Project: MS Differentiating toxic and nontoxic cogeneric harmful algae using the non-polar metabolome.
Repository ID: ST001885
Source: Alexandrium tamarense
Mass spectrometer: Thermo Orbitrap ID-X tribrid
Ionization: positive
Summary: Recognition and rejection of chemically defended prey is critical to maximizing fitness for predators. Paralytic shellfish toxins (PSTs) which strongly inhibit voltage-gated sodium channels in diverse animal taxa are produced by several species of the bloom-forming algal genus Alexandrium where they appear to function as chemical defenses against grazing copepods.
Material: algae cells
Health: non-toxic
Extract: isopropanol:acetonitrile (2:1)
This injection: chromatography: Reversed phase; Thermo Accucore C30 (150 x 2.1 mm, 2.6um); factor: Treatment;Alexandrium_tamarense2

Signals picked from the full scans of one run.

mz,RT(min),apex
272.149,0.82,4.6e5
272.186,0.82,1.0e6
274.165,0.82,7.6e5
227.128,0.82,7.0e5
244.154,0.82,5.0e5
286.201,0.83,2.0e6
302.196,0.83,1.7e6
322.191,0.83,1.5e6
332.207,0.83,1.2e6
258.170,0.83,1.2e6
300.181,0.83,9.0e5
288.181,0.83,6.0e5
809.523,0.83,5.5e5
360.238,0.84,2.3e6
316.212,0.84,1.2e6
241.143,0.84,1.1e6
360.202,0.84,8.2e5
205.122,0.84,5.9e5
283.154,0.84,5.8e5
404.228,0.84,4.8e5
304.212,0.84,4.7e5
346.222,0.85,3.3e6
318.191,0.85,1.8e6
374.217,0.85,9.8e5
330.191,0.85,7.8e5
316.175,0.85,6.9e5
356.243,0.85,6.7e5
223.133,0.85,6.6e5
239.128,0.85,4.6e5
344.207,0.86,1.6e6
300.217,0.86,1.5e6
358.222,0.86,1.4e6
372.238,0.86,1.4e6
404.264,0.86,1.3e6
376.233,0.86,9.7e5
318.227,0.86,9.4e5
400.233,0.86,7.7e5
418.244,0.86,7.4e5
255.159,0.86,7.2e5
348.238,0.86,6.7e5
298.201,0.86,5.6e5
356.207,0.86,5.4e5
253.143,0.86,5.0e5
344.243,0.87,1.2e6
560.343,0.87,1.1e6
428.264,0.87,7.8e5
414.249,0.87,7.6e5
386.217,0.87,6.5e5
430.244,0.87,6.0e5
370.222,0.87,5.3e5
645.413,0.87,5.0e5
402.249,0.88,1.4e6
446.275,0.88,1.1e6
474.270,0.88,5.0e5
332.243,0.88,4.7e5
416.264,0.89,1.3e6
534.327,0.89,7.7e5
390.249,0.89,7.4e5
444.259,0.89,7.3e5
489.269,0.89,6.5e5
488.285,0.89,5.4e5
314.233,0.90,1.8e6
388.233,0.90,1.3e6
328.212,0.90,1.0e6
400.269,0.90,9.6e5
370.259,0.90,6.9e5
442.280,0.90,6.5e5
356.280,0.90,5.8e5
384.238,0.90,5.7e5
609.436,0.90,5.6e5
351.180,0.90,5.6e5
502.301,0.90,5.3e5
171.149,0.91,2.4e6
388.269,0.91,1.6e6
386.254,0.91,1.2e6
358.259,0.91,9.4e5
345.272,0.91,8.7e5
474.306,0.91,8.4e5
384.274,0.91,8.2e5
402.285,0.91,8.1e5
342.227,0.91,8.0e5
269.175,0.91,7.9e5
418.280,0.91,7.7e5
458.275,0.91,6.6e5
237.149,0.91,6.2e5
472.290,0.91,6.0e5
346.259,0.91,4.7e5
330.227,0.92,2.9e6
432.259,0.92,8.9e5
398.254,0.92,5.0e5
432.296,0.93,1.3e6
372.274,0.93,1.2e6
516.317,0.93,5.4e5
316.248,0.94,1.5e6
460.290,0.94,1.2e6
430.280,0.95,1.1e6
548.307,0.96,2.7e6
328.248,0.96,9.4e5
428.301,0.96,7.2e5
458.311,0.96,6.5e5
488.322,0.96,5.7e5
486.306,0.96,5.7e5
531.280,0.96,5.4e5
618.385,0.96,4.9e5
374.254,0.97,3.1e6
553.262,0.97,1.1e6
416.301,0.97,8.8e5
502.337,0.97,5.3e5
685.444,0.98,1.2e6
510.342,0.98,7.2e5
414.285,0.98,6.8e5
430.316,0.98,6.6e5
694.525,0.98,5.8e5
667.434,0.98,5.2e5
550.335,0.99,1.8e6
588.374,0.99,1.3e6
649.467,0.99,1.1e6
286.238,0.99,8.5e5
631.457,0.99,6.3e5
500.322,0.99,6.0e5
442.316,0.99,4.9e5
343.188,1.01,6.8e5
486.343,1.01,5.1e5
386.290,1.02,1.3e6
199.181,1.02,1.2e6
342.264,1.02,1.1e6
444.296,1.02,9.6e5
472.327,1.02,6.1e5
384.311,1.02,5.1e5
300.253,1.06,7.6e5
838.617,1.07,3.6e6
852.632,1.07,3.6e6
449.349,1.07,2.3e6
796.570,1.07,2.1e6
446.311,1.07,1.6e6
1213.869,1.07,9.3e5
491.396,1.07,8.3e5
394.283,1.07,7.6e5
1227.884,1.07,6.8e5
608.329,1.07,5.2e5
1143.790,1.07,4.8e5
1171.822,1.07,4.7e5
422.314,1.08,6.0e5
269.295,1.09,1.0e6
646.437,1.10,1.3e6
690.464,1.10,7.1e5
602.411,1.11,2.2e6
330.264,1.11,6.6e5
514.358,1.12,3.7e6
558.385,1.12,3.3e6
470.332,1.13,3.1e6
426.306,1.13,1.8e6
382.280,1.13,1.2e6
410.311,1.13,8.8e5
454.337,1.13,5.8e5
366.285,1.13,5.0e5
1069.716,1.13,5.0e5
498.364,1.13,4.8e5
702.494,1.14,8.2e5
502.316,1.15,3.8e6
503.312,1.15,1.7e6
516.332,1.15,1.4e6
437.193,1.15,1.4e6
459.249,1.15,7.4e5
488.301,1.15,6.6e5
486.266,1.15,6.3e5
358.295,1.16,1.5e6
503.227,1.17,6.0e5
387.193,1.18,1.4e6
505.225,1.18,7.9e5
474.298,1.18,6.3e5
432.251,1.19,2.2e6
314.269,1.19,8.7e5
230.248,1.20,8.9e5
690.370,1.23,2.6e6
398.290,1.23,5.1e5
337.237,1.23,5.1e5
277.180,1.23,4.6e5
785.481,1.25,9.2e5
370.295,1.25,7.3e5
808.557,1.26,4.6e5
1143.640,1.27,1.1e6
344.280,1.27,4.9e5
1138.685,1.28,6.8e5
458.348,1.28,4.9e5
1121.659,1.29,1.8e6
358.259,1.29,2.7e6
414.321,1.29,1.2e6
400.306,1.29,1.0e6
309.206,1.29,8.9e5
1144.644,1.29,7.3e5
349.199,1.29,5.6e5
697.341,1.32,1.5e6
428.337,1.32,8.6e5
720.417,1.32,6.7e5
304.300,1.34,1.5e6
958.552,1.34,6.1e5
510.343,1.34,5.6e5
342.300,1.40,8.7e5
297.242,1.40,4.8e5
492.353,1.41,1.2e6
297.326,1.41,9.8e5
533.272,1.43,2.8e6
556.348,1.43,1.5e6
349.237,1.43,1.3e6
372.311,1.43,7.1e5
536.358,1.43,4.6e5
462.343,1.44,3.5e6
692.416,1.44,7.5e5
674.469,1.45,8.9e5
718.495,1.45,4.7e5
630.442,1.46,1.5e6
542.390,1.47,2.4e6
586.416,1.47,2.3e6
498.364,1.48,1.8e6
454.337,1.49,1.0e6
410.311,1.49,8.5e5
438.343,1.49,7.0e5
394.316,1.49,4.7e5
718.401,1.51,2.3e6
332.331,1.52,8.0e5
536.358,1.53,2.5e6
398.326,1.53,2.4e6
502.337,1.53,2.3e6
335.258,1.53,1.3e6
474.306,1.53,1.1e6
479.262,1.53,5.4e5
342.300,1.53,7.0e5
388.212,1.53,5.6e5
535.288,1.54,2.3e6
351.253,1.54,1.7e6
400.342,1.54,1.6e6
558.364,1.54,1.2e6
512.358,1.54,8.6e5
513.306,1.54,5.7e5
354.277,1.55,1.9e6
368.292,1.55,1.3e6
312.230,1.55,6.9e5
303.195,1.55,6.5e5
348.253,1.55,5.5e5
386.326,1.55,5.3e5
267.172,1.56,4.3e6
400.306,1.57,1.2e6
456.368,1.57,4.8e5
646.326,1.57,4.7e5
384.274,1.58,7.8e5
332.331,1.60,2.5e6
412.306,1.62,1.7e6
454.353,1.62,7.5e5
385.270,1.64,9.4e5
414.321,1.64,8.9e5
295.190,1.64,5.4e5
337.237,1.65,4.1e6
277.180,1.65,3.3e6
363.214,1.65,2.4e6
358.259,1.65,1.9e6
249.185,1.65,5.8e5
444.308,1.65,2.6e6
840.568,1.65,4.7e5
421.233,1.66,8.2e5
796.542,1.66,6.1e5
476.358,1.67,2.0e6
301.141,1.67,1.5e6
752.516,1.67,8.0e5
324.217,1.67,6.2e5
205.086,1.68,1.6e6
708.489,1.68,8.8e5
748.542,1.68,5.4e5
704.516,1.69,1.1e6
664.463,1.69,1.0e6
660.489,1.70,2.5e6
620.437,1.70,1.1e6
576.410,1.71,1.1e6
1123.740,1.72,1.2e6
1145.722,1.72,9.0e5
532.384,1.72,9.0e5
533.366,1.72,5.2e5
556.348,1.73,2.5e6
489.340,1.73,7.6e5
488.358,1.73,7.4e5
556.442,1.73,6.1e5
354.264,1.74,1.2e6
561.304,1.74,6.1e5
337.237,1.74,6.1e5
445.314,1.75,2.4e6
423.332,1.75,2.0e6
512.416,1.75,1.8e6
466.410,1.76,1.7e6
480.426,1.76,7.4e5
422.384,1.77,3.8e6
520.384,1.77,1.1e6
436.400,1.77,8.7e5
151.097,1.77,4.9e5
173.448,1.77,4.9e5
313.235,1.77,1.7e6
378.358,1.77,7.8e5
664.384,1.78,7.4e5
692.416,1.79,1.4e6
476.358,1.80,1.5e6
384.347,1.80,7.8e5
482.332,1.80,4.8e5
834.579,1.81,9.5e5
426.394,1.81,6.1e5
708.411,1.81,4.9e5
440.410,1.81,4.8e5
339.289,1.81,4.7e5
790.552,1.82,1.9e6
544.363,1.82,1.7e6
746.526,1.83,3.3e6
564.389,1.85,9.2e5
414.358,1.85,6.0e5
679.276,1.85,5.5e5
403.233,1.86,1.7e6
425.215,1.86,1.1e6
490.337,1.86,9.7e5
284.331,1.86,9.5e5
574.326,1.86,8.4e5
642.479,1.86,6.4e5
598.452,1.87,1.1e6
360.362,1.87,5.6e5
575.376,1.87,5.3e5
854.584,1.87,5.1e5
554.426,1.88,1.4e6
810.558,1.88,6.8e5
370.332,1.88,5.3e5
766.531,1.89,9.4e5
307.227,1.89,1.9e6
510.400,1.89,1.6e6
722.505,1.89,1.3e6
487.324,1.89,1.1e6
352.285,1.89,1.1e6
512.356,1.89,9.0e5
531.350,1.89,6.5e5
395.277,1.89,5.5e5
422.348,1.90,2.4e6
466.374,1.90,2.3e6
641.188,1.90,1.7e6
678.479,1.90,1.6e6
399.272,1.90,1.6e6
443.298,1.90,1.6e6
534.400,1.90,9.5e5
712.442,1.90,5.0e5
418.353,1.90,4.9e5
808.591,1.90,4.7e5
394.316,1.91,2.1e6
297.242,1.91,1.8e6
634.453,1.91,1.8e6
319.224,1.91,1.5e6
377.290,1.91,1.1e6
227.201,1.91,8.7e5
378.321,1.91,7.3e5
582.364,1.91,4.8e5
825.557,1.91,4.7e5
590.426,1.92,1.5e6
279.232,1.92,1.3e6
342.300,1.92,1.2e6
339.289,1.92,6.9e5
702.442,1.93,5.9e5
607.183,1.94,2.4e6
546.400,1.94,1.4e6
360.362,1.94,1.3e6
581.399,1.94,1.1e6
685.251,1.94,1.1e6
625.193,1.94,7.6e5
647.175,1.94,5.9e5
642.220,1.94,5.2e5
502.374,1.95,1.3e6
402.358,1.95,7.6e5
391.263,1.95,5.4e5
442.389,1.96,1.0e6
458.348,1.96,7.8e5
400.342,1.96,6.8e5
428.373,1.96,4.8e5
486.379,1.96,4.7e5
414.321,1.97,4.0e6
456.368,1.97,2.1e6
369.264,1.97,6.5e5
470.384,1.98,1.4e6
325.358,1.98,8.5e5
337.237,1.98,8.2e5
386.290,1.98,6.2e5
365.269,1.98,5.0e5
402.300,1.99,7.6e5
357.242,1.99,5.9e5
840.478,2.00,6.5e5
590.390,2.00,6.4e5
350.290,2.00,5.4e5
979.740,2.01,4.0e6
1001.722,2.01,2.2e6
580.343,2.01,5.5e5
173.448,2.01,5.3e5
570.358,2.02,6.5e5
173.449,2.02,5.1e5
1278.745,2.03,2.1e6
648.891,2.03,1.8e6
574.395,2.03,1.8e6
963.567,2.03,1.7e6
535.321,2.03,1.4e6
630.379,2.03,7.6e5
658.510,2.03,5.2e5
